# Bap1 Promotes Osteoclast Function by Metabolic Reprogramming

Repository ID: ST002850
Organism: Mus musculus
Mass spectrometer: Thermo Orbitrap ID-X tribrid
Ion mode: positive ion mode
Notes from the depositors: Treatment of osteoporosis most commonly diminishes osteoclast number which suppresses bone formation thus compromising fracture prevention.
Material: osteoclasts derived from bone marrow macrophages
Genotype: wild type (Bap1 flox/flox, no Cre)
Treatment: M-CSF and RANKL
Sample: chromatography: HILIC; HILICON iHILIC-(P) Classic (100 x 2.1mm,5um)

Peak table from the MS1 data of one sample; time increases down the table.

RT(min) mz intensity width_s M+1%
5.30 104.071 1.5e5 40 -
5.30 470.308 5.9e4 11 -
5.30 524.272 3.6e4 7 -
5.30 779.727 3.0e4 9 -
5.30 595.291 3.0e4 7 -
5.30 392.149 2.9e4 12 -
5.30 456.233 2.9e4 9 -
5.30 414.271 2.7e4 12 -
5.30 121.966 2.1e4 66 -
5.30 169.097 2.1e4 12 -
5.30 369.213 1.8e4 11 -
5.30 137.096 1.7e4 14 -
5.30 235.658 1.5e4 9 -
5.30 494.261 1.5e4 9 -
5.30 147.113 1.1e4 9 -
5.33 882.892 1.1e5 9 80
5.33 385.256 1.0e5 11 -
5.33 413.124 6.8e4 14 -
5.33 371.102 5.7e4 7 -
5.33 302.136 5.6e4 12 -
5.33 415.242 4.9e4 7 -
5.33 559.303 3.8e4 11 -
5.33 357.213 3.6e4 18 -
5.33 555.288 3.4e4 9 -
5.33 234.077 3.2e4 23 -
5.33 400.244 3.0e4 47 -
5.33 133.064 3.0e4 11 -
5.33 444.282 2.8e4 7 -
5.33 132.066 2.7e4 16 -
5.33 706.838 2.6e4 11 -
5.33 388.128 2.5e4 31 -
5.33 473.308 2.2e4 9 -
5.33 260.160 1.9e4 7 -
5.33 161.092 1.9e4 7 -
5.33 113.071 1.4e4 18 -
5.33 454.303 1.2e4 16 -
5.33 476.283 1.1e4 9 -
5.36 331.234 1.3e5 11 -
5.36 511.287 9.7e4 9 -
5.36 585.288 9.3e4 7 -
5.36 634.330 7.9e4 9 66
5.36 241.658 6.4e4 11 -
5.36 430.277 5.4e4 11 -
5.36 418.266 4.9e4 9 -
5.36 364.117 4.3e4 19 -
5.36 126.066 4.2e4 9 -
5.36 468.293 3.2e4 12 -
5.36 589.793 3.0e4 16 80
5.36 779.560 2.7e4 12 -
5.36 179.128 2.7e4 7 -
5.36 428.250 2.5e4 11 -
5.36 341.206 2.0e4 14 -
5.36 605.345 1.9e4 9 -
5.36 369.224 1.7e4 16 -
5.36 298.097 1.3e4 24 -
5.36 110.060 1.0e4 9 -
5.39 645.393 9.3e4 11 23
5.39 584.304 8.8e4 11 19
5.39 606.809 3.9e4 7 -
5.39 614.346 3.5e4 12 134
5.39 238.015 3.4e4 7 -
5.39 148.097 2.6e4 11 -
5.39 701.394 2.6e4 7 -
5.39 409.219 2.4e4 11 -
5.39 244.166 2.4e4 11 -
5.39 111.067 2.0e4 74 -
5.39 502.270 2.0e4 12 -
5.39 230.140 1.9e4 42 -
5.39 125.107 1.9e4 14 -
5.39 482.309 1.4e4 11 -
5.42 126.018 8.5e4 14 -
5.42 229.118 7.0e4 36 -
5.42 385.219 6.3e4 11 -
5.42 488.044 4.4e4 9 -
5.42 336.086 2.6e4 11 -
5.42 447.238 2.6e4 16 -
5.42 446.261 2.2e4 35 -
5.42 833.406 2.0e4 7 -
5.42 342.195 1.8e4 7 -
5.42 111.092 1.7e4 40 -
5.42 107.060 1.7e4 21 -
5.42 435.202 1.5e4 7 -
5.42 132.077 1.1e4 9 -
5.42 108.068 1.1e4 12 -
5.45 398.033 8.2e4 17 -
5.45 501.303 6.3e4 16 21
5.45 381.213 6.0e4 10 -
5.45 773.077 4.6e4 16 -
5.45 727.361 4.3e4 12 86
5.45 657.854 3.6e4 12 -
5.45 90.055 3.5e4 12 -
5.45 316.070 3.0e4 12 -
5.45 286.140 2.7e4 14 -
5.45 232.081 2.6e4 7 -
5.45 116.107 1.4e4 33 -
5.45 863.086 1.4e4 7 -
5.45 179.107 1.2e4 24 -
5.48 117.066 1.3e5 12 -
5.48 186.160 7.8e4 14 -
5.48 523.048 7.3e4 16 -
